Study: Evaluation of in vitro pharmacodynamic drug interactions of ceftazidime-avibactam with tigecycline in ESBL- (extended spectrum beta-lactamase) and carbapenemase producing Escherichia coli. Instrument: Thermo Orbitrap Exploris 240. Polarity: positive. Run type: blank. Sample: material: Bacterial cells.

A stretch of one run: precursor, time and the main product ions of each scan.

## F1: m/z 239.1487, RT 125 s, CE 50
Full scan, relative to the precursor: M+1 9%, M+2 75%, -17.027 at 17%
strong (>30%): 228.4225
medium (5-30%): 203.0449 92.3595 87.9450 86.8505 80.5581 66.8640 53.5060

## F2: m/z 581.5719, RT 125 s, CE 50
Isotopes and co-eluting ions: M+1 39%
strong (>30%): 393.1974 193.8986 176.8931 121.1049 77.9291

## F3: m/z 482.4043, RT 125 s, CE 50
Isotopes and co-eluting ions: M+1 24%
strong (>30%): 228.4281 228.3973
medium (5-30%): 282.1995 218.4033 178.4306

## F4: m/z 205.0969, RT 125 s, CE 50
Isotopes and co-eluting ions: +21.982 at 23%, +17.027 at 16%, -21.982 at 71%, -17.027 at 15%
strong (>30%): 102.7480

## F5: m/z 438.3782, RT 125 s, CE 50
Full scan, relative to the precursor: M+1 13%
strong (>30%): 228.4331 228.4005 188.1926 69.5948
medium (5-30%): 68.4211

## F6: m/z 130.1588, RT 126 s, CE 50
strong (>30%): 84.0442
medium (5-30%): 130.1591 84.0807

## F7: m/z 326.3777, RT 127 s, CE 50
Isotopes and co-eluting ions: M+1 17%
strong (>30%): 326.3788 228.4342 228.4018 93.3213
medium (5-30%): 306.0830 241.5673 169.2556 166.5706 146.6676 80.3904 64.2849 52.1275

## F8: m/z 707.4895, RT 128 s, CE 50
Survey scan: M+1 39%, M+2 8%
strong (>30%): 328.8379 233.2561 122.8941 87.9560

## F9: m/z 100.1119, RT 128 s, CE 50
strong (>30%): 64.9033 50.8790

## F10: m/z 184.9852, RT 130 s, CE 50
strong (>30%): 120.2517 99.9578 62.7068 59.7312 58.8540 53.5765

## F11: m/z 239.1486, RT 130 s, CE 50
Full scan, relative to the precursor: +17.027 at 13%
strong (>30%): 222.8172 198.1366 194.9518 184.0052 175.9132 171.8353 161.2076 158.0415 149.9747 143.8749 109.1028 101.0315 98.0234 94.9657 94.9562 88.9816 85.9373 70.9861 69.0602 65.9170 62.0599 59.8876 57.9678 56.0711 54.9606 50.9538 50.9506

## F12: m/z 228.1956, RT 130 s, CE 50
strong (>30%): 131.7058 63.0487 53.3830

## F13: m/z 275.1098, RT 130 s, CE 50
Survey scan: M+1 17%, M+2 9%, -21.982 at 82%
strong (>30%): 228.4278
medium (5-30%): 228.3959 210.2711 111.5562 106.4625 95.0884 66.7252 62.2964

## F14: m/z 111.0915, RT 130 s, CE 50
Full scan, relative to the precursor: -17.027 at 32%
strong (>30%): 111.0920 89.0626 85.1593 62.6907 61.8308 56.1244 42.1950

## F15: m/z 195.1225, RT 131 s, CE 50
strong (>30%): 173.5682 70.0649 65.6947 48.9083 45.0335

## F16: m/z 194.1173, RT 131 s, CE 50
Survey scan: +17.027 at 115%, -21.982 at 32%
strong (>30%): 132.8686 92.7251 65.8312 47.5144 45.6427

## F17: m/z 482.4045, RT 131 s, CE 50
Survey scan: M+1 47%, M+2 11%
strong (>30%): 434.3938 342.7148 241.0784 156.9263 151.9523

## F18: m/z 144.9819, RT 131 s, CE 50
strong (>30%): 134.6531 95.1934 94.1218 93.9767 63.1831 51.1513

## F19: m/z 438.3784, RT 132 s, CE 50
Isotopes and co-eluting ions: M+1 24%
strong (>30%): 228.4063 152.7337 127.0997 92.6659 79.3808 60.7563 56.4910 55.5759 54.8066

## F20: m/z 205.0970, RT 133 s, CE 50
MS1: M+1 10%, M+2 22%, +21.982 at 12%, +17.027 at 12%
strong (>30%): 117.3231 72.4731 58.7543

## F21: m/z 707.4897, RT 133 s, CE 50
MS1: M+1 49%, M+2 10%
strong (>30%): 228.4218
medium (5-30%): 419.3532 114.6726 100.2056 99.7365 84.7013 78.4761

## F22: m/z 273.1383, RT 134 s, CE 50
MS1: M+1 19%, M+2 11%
strong (>30%): 238.7427 228.4101 180.0820 167.0730 103.4829 76.3355 50.2761

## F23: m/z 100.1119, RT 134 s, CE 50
strong (>30%): 55.6777

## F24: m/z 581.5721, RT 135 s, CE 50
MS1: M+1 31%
strong (>30%): 228.4221
medium (5-30%): 512.6854 315.9361 194.7279 190.6053

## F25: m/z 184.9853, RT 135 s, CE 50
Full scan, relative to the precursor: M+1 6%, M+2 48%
strong (>30%): 161.5694 86.5329 52.0599 44.7970

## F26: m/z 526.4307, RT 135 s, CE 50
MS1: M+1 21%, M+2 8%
strong (>30%): 261.2106 208.7564 188.2192 103.0833 71.0784

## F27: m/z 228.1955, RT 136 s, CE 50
strong (>30%): 114.1063 77.5710 66.3685

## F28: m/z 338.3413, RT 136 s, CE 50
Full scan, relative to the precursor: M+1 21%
strong (>30%): 228.4246
medium (5-30%): 270.1039 172.5972 132.1809 124.0509 107.6773 102.6751 96.7903 58.5931

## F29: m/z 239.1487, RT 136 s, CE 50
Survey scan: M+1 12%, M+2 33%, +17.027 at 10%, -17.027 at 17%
strong (>30%): 228.4283 228.4040 132.3597 121.2701 107.0618 89.8423 66.8517 59.1014 54.1565

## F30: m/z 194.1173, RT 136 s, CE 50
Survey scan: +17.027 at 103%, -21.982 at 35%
strong (>30%): 162.6143 135.0452 132.4946 123.3920 119.0132 102.5139 86.1415 62.7217

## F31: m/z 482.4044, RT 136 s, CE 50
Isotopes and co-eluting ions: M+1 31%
strong (>30%): 228.4175
medium (5-30%): 133.6919
weak (<5%): 143.4763 78.7749 65.7199

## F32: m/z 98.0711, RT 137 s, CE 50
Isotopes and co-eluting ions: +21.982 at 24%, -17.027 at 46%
strong (>30%): 98.0715 95.3491 93.5341 65.0785 46.7159

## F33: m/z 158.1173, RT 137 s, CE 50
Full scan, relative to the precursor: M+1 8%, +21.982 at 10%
strong (>30%): 85.0065

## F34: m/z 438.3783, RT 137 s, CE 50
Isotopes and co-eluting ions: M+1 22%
strong (>30%): 228.4221 173.4634 136.5232 117.9692 105.4306 70.0531 55.1413 51.0424 50.6147

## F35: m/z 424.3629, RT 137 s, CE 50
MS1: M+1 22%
strong (>30%): 228.4065
medium (5-30%): 228.4388 168.4881 82.9306 53.9846

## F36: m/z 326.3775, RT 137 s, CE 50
strong (>30%): 228.4354 228.4028
medium (5-30%): 213.6684 102.1926 87.4108 57.9071

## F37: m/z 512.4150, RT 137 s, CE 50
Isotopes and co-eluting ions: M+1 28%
strong (>30%): 432.5581 228.4237 173.3751 99.2552 94.9573 59.1603

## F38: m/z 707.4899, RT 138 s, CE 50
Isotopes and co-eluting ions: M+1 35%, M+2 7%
strong (>30%): 631.8129 618.0073 228.4126 94.7435

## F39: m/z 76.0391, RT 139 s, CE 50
strong (>30%): 71.6223 48.3138

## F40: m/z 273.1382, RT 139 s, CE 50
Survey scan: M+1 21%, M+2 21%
strong (>30%): 228.4061
medium (5-30%): 228.4369 148.5229 130.1089 129.3233
